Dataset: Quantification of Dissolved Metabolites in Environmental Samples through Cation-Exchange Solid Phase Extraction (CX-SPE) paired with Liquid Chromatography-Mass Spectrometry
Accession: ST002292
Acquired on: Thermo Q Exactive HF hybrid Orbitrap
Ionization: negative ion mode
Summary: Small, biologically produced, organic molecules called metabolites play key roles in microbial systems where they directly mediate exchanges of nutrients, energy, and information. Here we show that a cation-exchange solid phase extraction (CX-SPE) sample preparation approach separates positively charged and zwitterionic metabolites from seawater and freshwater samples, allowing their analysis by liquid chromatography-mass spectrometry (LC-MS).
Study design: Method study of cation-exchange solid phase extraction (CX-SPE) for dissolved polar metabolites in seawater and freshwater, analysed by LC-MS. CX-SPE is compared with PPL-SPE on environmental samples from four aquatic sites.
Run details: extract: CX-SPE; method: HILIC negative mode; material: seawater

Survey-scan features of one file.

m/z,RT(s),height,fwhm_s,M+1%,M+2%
116.034,703,3.5e4,51,-,-
141.000,704,1.3e5,10,-,-
124.001,704,6.1e4,24,-,-
173.961,704,3.9e4,15,-,-
61.036,705,6.6e4,21,-,-
69.008,705,6.4e4,30,-,-
93.018,705,5.1e4,12,-,-
122.071,705,4.6e4,16,-,-
117.045,705,4.5e4,45,-,-
243.100,705,4.2e4,29,-,-
187.097,705,3.8e4,42,-,-
92.032,705,3.7e4,14,-,-
428.851,706,3.9e4,25,-,-
101.060,707,1.7e5,196,-,-
114.935,707,1.3e5,19,-,-
146.045,707,6.8e4,20,-,-
82.960,707,4.5e4,39,-,-
94.997,707,3.9e4,6,-,-
96.984,708,2.5e5,559,-,-
212.018,708,7.0e4,36,-,-
136.936,708,6.6e4,33,-,-
227.107,709,5.3e4,22,-,-
341.109,710,1.8e5,14,-,-
139.006,710,1.8e5,55,-,-
78.958,710,5.1e4,49,-,-
92.927,710,5.0e4,71,-,-
417.976,710,4.9e4,31,-,-
267.073,710,4.6e4,20,-,-
194.940,711,1.8e5,131,-,-
61.027,711,7.2e4,18,-,-
157.011,711,5.3e4,63,-,-
211.073,711,3.6e4,12,-,-
125.899,712,7.3e4,88,-,-
212.132,713,7.7e4,62,-,-
164.035,713,4.2e4,40,-,-
158.035,713,3.5e4,25,-,-
61.004,714,5.4e4,16,-,-
94.004,714,4.9e4,35,-,-
138.030,715,6.9e4,25,-,-
158.046,715,5.6e4,38,-,-
237.089,715,4.0e4,13,-,-
339.200,715,3.6e4,30,-,-
207.992,716,5.3e4,5,-,-
110.984,716,3.6e4,36,-,-
84.990,717,3.8e4,7,-,-
248.054,717,3.6e4,6,-,-
140.985,718,4.6e4,18,-,-
125.899,719,9.3e4,7,-,-
313.931,719,8.5e4,46,-,-
428.851,719,4.8e4,37,-,-
95.060,719,4.6e4,25,-,-
121.059,719,3.4e4,16,-,-
256.915,720,6.0e4,53,-,-
216.921,720,5.7e4,54,-,-
173.035,720,4.4e4,92,-,-
287.912,720,3.7e4,21,-,-
89.013,721,6.4e4,23,-,-
76.987,721,5.2e4,7,-,-
142.040,721,4.4e4,12,-,-
200.057,721,3.9e4,45,-,-
205.073,721,3.8e4,26,-,-
135.030,721,3.4e4,43,-,-
61.004,722,5.9e4,9,-,-
151.051,722,5.5e4,60,-,-
227.113,722,5.3e4,19,-,-
141.000,723,1.6e5,28,-,-
114.935,723,1.2e5,4,-,-
78.973,723,5.1e4,167,-,-
227.106,723,4.0e4,37,-,-
203.056,723,3.5e4,22,-,-
300.905,724,8.5e4,50,-,-
119.946,724,7.7e4,65,-,-
243.100,724,4.4e4,19,-,-
211.073,724,4.3e4,10,-,-
188.093,724,3.9e4,20,-,-
132.029,725,9.6e4,25,-,-
125.899,725,6.9e4,12,-,-
417.976,725,4.5e4,41,-,-
122.035,726,2.2e5,34,-,-
193.073,726,5.9e4,28,-,-
146.054,726,5.5e4,38,-,-
179.057,726,5.1e4,37,-,-
84.027,726,4.6e4,36,-,-
255.100,726,4.1e4,24,-,-
512.834,727,3.6e4,12,-,-
114.004,728,9.5e4,8,-,-
224.094,728,4.1e4,42,-,-
155.946,729,2.5e5,63,-,-
94.962,729,5.0e4,81,-,-
82.960,729,4.2e4,12,-,-
214.081,730,2.3e5,15,-,-
322.886,731,8.7e4,48,-,-
406.869,731,5.3e4,23,-,-
94.997,731,5.1e4,38,-,-
212.132,732,7.3e4,28,-,-
104.024,732,4.8e4,47,-,-
234.932,733,9.7e4,47,-,-
187.097,733,3.6e4,5,-,-
84.008,734,9.4e4,269,-,-
92.032,734,3.6e4,19,-,-
146.965,735,2.0e5,224,-,-
199.018,735,1.0e5,11,-,-
348.870,735,4.9e4,15,-,-
80.011,736,2.7e5,908,-,-
114.935,736,9.8e4,13,-,-
159.029,736,5.6e4,27,-,-
107.037,736,3.7e4,7,-,-
61.115,737,2.1e5,9,-,-
181.014,737,1.0e5,13,-,-
212.877,737,6.9e4,14,-,-
211.277,737,6.6e4,8,-,-
215.010,737,4.7e4,79,-,-
156.951,737,3.7e4,35,-,-
258.922,737,3.8e4,40,-,-
99.008,737,3.6e4,5,-,-
115.050,737,3.6e4,19,-,-
217.072,738,3.8e4,9,-,-
212.017,739,6.1e4,7,-,-
74.961,739,5.2e4,50,-,-
227.113,739,5.1e4,8,-,-
61.016,739,5.0e4,5,-,-
329.125,739,4.5e4,109,-,-
95.984,739,3.5e4,5,-,-
199.007,740,3.7e4,10,-,-
193.073,742,4.5e4,23,-,-
115.029,742,3.9e4,12,-,-
167.053,742,3.6e4,11,-,-
96.984,743,1.7e5,73,-,-
205.073,743,4.2e4,33,-,-
140.985,744,3.9e4,8,-,-
169.051,745,4.2e4,13,-,-
200.057,745,3.9e4,18,-,-
135.019,745,3.6e4,24,-,-
122.035,747,2.6e5,17,-,-
124.051,747,1.9e5,103,-,-
196.063,747,4.6e4,72,-,-
122.024,747,4.6e4,26,-,-
230.105,747,4.5e4,54,-,-
151.062,747,4.4e4,32,-,-
78.973,747,4.0e4,7,-,-
126.030,747,3.6e4,22,-,-
61.017,748,7.6e4,12,-,-
166.014,748,7.1e4,9,-,-
160.062,748,5.8e4,11,-,-
104.024,748,4.9e4,18,-,-
146.054,748,4.3e4,23,-,-
160.949,748,4.0e4,39,-,-
66.009,749,2.7e5,6,-,-
94.004,749,6.8e4,11,-,-
61.027,749,6.1e4,16,-,-
76.003,749,5.8e4,11,-,-
92.032,749,4.2e4,26,-,-
204.089,749,4.1e4,18,-,-
94.040,749,4.1e4,18,-,-
118.951,749,4.0e4,67,-,-
243.100,749,3.6e4,11,-,-
212.131,750,7.7e4,10,-,-
134.864,750,5.0e4,61,-,-
235.122,750,4.4e4,27,-,-
237.089,750,3.5e4,19,-,-
125.899,751,8.7e4,29,-,-
227.110,752,5.4e4,65,-,-
215.010,752,3.8e4,41,-,-
61.027,756,6.0e4,21,-,-
503.078,756,5.9e4,10,-,-
110.071,756,3.8e4,102,-,-
137.046,756,3.5e4,7,-,-
115.014,757,3.5e4,17,-,-
171.102,757,3.5e4,66,-,-
121.040,758,1.1e5,10,-,-
177.040,758,8.3e4,51,-,-
212.018,758,7.2e4,21,-,-
76.003,758,6.7e4,5,-,-
374.128,758,6.1e4,9,-,-
481.096,759,9.6e4,12,-,-
415.142,759,4.6e4,10,-,-
416.145,761,2.6e5,11,-,-
391.123,761,1.3e5,10,-,-
114.935,761,1.0e5,32,-,-
397.114,761,8.8e4,10,-,-
399.155,761,5.0e4,10,-,-
212.134,762,5.7e4,6,-,-
388.123,762,4.9e4,11,-,-
355.154,763,9.0e4,11,-,-
587.060,763,3.5e4,15,-,-
120.037,764,1.5e5,11,-,-
61.002,764,9.7e4,9,-,-
143.026,764,5.2e4,10,-,-
116.034,764,4.5e4,28,-,-
102.027,766,1.1e5,11,-,-
192.998,766,9.9e4,12,-,-
170.009,766,5.6e4,14,-,-
257.939,766,3.5e4,8,-,-
61.036,767,5.5e4,20,-,-
232.990,767,3.5e4,14,-,-
243.100,768,3.8e4,7,-,-
94.996,768,3.8e4,47,-,-
175.024,770,9.0e4,25,-,-
179.057,771,4.0e4,30,-,-
116.959,772,7.8e4,143,-,-
